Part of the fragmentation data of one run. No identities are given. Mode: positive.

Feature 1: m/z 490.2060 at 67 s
ions <- data.frame(mz_array = c(203.098, 217.077, 189.084, 270.104, 368.874, 129.060, 446.841, 341.172, 226.079, 218.079, 372.872, 334.852, 240.071, 449.262, 299.357, 141.096, 116.072, 232.937, 416.350, 426.377, 365.009, 430.850),
  intensity_array = c(100, 45, 26, 12, 12, 12, 12, 11, 10, 10, 9, 9, 8, 8, 8, 8, 8, 8, 8, 8, 8, 8))

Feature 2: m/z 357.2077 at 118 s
ions <- data.frame(mz_array = c(244.123, 147.074, 130.047, 148.078, 129.101, 116.070, 218.000, 227.098, 284.096, 291.885, 254.872, 192.881, 245.130, 281.065, 292.137, 95.017, 303.113, 192.953, 274.884, 195.907, 267.915, 330.381),
  intensity_array = c(100, 89, 78, 33, 27, 25, 22, 20, 17, 17, 16, 16, 15, 15, 15, 15, 15, 15, 15, 15, 15, 15))

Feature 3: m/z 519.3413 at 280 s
ions <- data.frame(mz_array = c(260.160, 519.347, 261.163, 258.143, 159.067, 259.927, 243.153, 263.080, 275.204, 385.998, 186.102, 143.122, 259.153, 422.354, 387.833, 235.171, 251.146, 381.653, 340.228, 441.726, 428.911, 411.204),
  intensity_array = c(100, 21, 20, 15, 8, 4, 4, 4, 4, 4, 4, 4, 4, 4, 4, 4, 4, 4, 4, 4, 4, 4))

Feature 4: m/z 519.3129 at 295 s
ions <- data.frame(mz_array = c(260.160, 261.163, 258.145, 262.167, 266.143, 244.159, 159.067, 469.153, 259.149, 374.152),
  intensity_array = c(100, 26, 21, 4, 3, 3, 2, 2, 2, 2))

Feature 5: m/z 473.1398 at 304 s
ions <- data.frame(mz_array = c(473.139, 409.169, 417.079, 205.020, 368.132, 266.973, 362.105, 429.280, 418.083, 410.175, 349.179, 279.866, 290.175, 368.709, 426.447, 240.817, 293.042, 391.386, 116.075, 329.812, 239.049, 377.136),
  intensity_array = c(100, 41, 34, 9, 7, 7, 7, 6, 6, 6, 6, 5, 5, 5, 5, 5, 5, 5, 5, 5, 5, 5))

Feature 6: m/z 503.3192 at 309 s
ions <- data.frame(mz_array = c(260.159, 244.165, 245.167, 261.162, 242.146, 339.222, 258.177, 286.110, 330.885, 450.333, 372.350, 412.132, 263.089, 383.217, 434.960, 171.219, 324.935, 127.102, 157.069, 102.913, 144.047, 356.843),
  intensity_array = c(100, 90, 31, 21, 16, 8, 8, 7, 7, 7, 6, 6, 6, 6, 6, 6, 5, 5, 5, 5, 5, 5))

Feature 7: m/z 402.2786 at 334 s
ions <- data.frame(mz_array = c(286.197, 172.130, 230.134, 320.878, 321.204, 287.198, 331.124, 297.361, 174.078, 231.897, 241.163, 138.089, 175.011, 302.890, 225.049, 321.988, 54.987, 243.985, 227.103, 351.245, 116.066, 180.025),
  intensity_array = c(100, 26, 22, 15, 14, 14, 10, 9, 8, 8, 8, 8, 8, 8, 8, 8, 8, 8, 7, 7, 7, 7))

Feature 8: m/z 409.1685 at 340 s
ions <- data.frame(mz_array = c(409.168, 339.216, 321.205, 322.208, 260.020, 370.874, 233.931, 281.044, 314.850, 325.201, 316.849, 340.221, 206.912, 224.923, 333.354, 154.950, 236.170, 151.080, 362.127, 302.096, 323.929, 357.230),
  intensity_array = c(100, 34, 26, 17, 16, 16, 16, 13, 13, 12, 12, 11, 11, 10, 10, 9, 9, 9, 9, 9, 9, 9))

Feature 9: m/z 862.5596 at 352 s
ions <- data.frame(mz_array = c(288.191, 286.175, 289.193, 609.711, 645.697, 73.933, 689.343, 314.201, 537.216, 233.290, 284.195, 285.888, 663.493, 666.211, 734.969, 585.363, 680.809, 270.084, 488.789, 675.490, 224.202, 728.223),
  intensity_array = c(100, 13, 12, 12, 11, 10, 10, 10, 9, 9, 9, 9, 9, 9, 9, 8, 8, 8, 8, 8, 8, 7))

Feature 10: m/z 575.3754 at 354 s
ions <- data.frame(mz_array = c(288.190, 289.193, 286.176, 286.208, 314.211, 287.174, 339.212, 416.200, 419.823, 221.888, 419.440, 492.786, 304.150, 93.071, 348.855, 316.214, 120.069, 282.180, 213.118, 293.154, 537.228, 314.268),
  intensity_array = c(100, 23, 17, 13, 11, 9, 9, 9, 8, 8, 8, 8, 8, 7, 7, 7, 7, 7, 7, 7, 7, 7))

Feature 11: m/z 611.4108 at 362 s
ions <- data.frame(mz_array = c(314.206, 298.211, 315.211, 299.214, 288.187, 296.196, 312.147, 316.209, 312.198, 297.194, 302.210, 298.068, 286.083, 300.220, 223.943, 71.007, 171.134, 94.017, 259.152, 281.903, 440.206, 427.857),
  intensity_array = c(100, 100, 24, 24, 9, 7, 7, 6, 5, 4, 4, 4, 3, 3, 3, 3, 3, 3, 3, 3, 3, 3))

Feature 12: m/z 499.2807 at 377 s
ions <- data.frame(mz_array = c(499.278, 383.165, 314.203, 481.273, 482.283, 353.225, 183.091, 329.151, 384.165, 411.204, 103.036, 473.296, 412.194, 354.220, 313.087, 385.183, 243.982, 201.088, 270.179, 311.152, 496.293, 213.109),
  intensity_array = c(100, 58, 47, 43, 39, 33, 31, 28, 26, 24, 23, 23, 22, 21, 20, 20, 18, 18, 17, 17, 17, 16))

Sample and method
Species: Pseudomonas aeruginosa
Mass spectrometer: maXis
Strain: clinical isolate
Extract: crude extract
Method: maXis
Data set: Pseudomonas aeruginosa clinic isolates crude extraction Dataset
Accession: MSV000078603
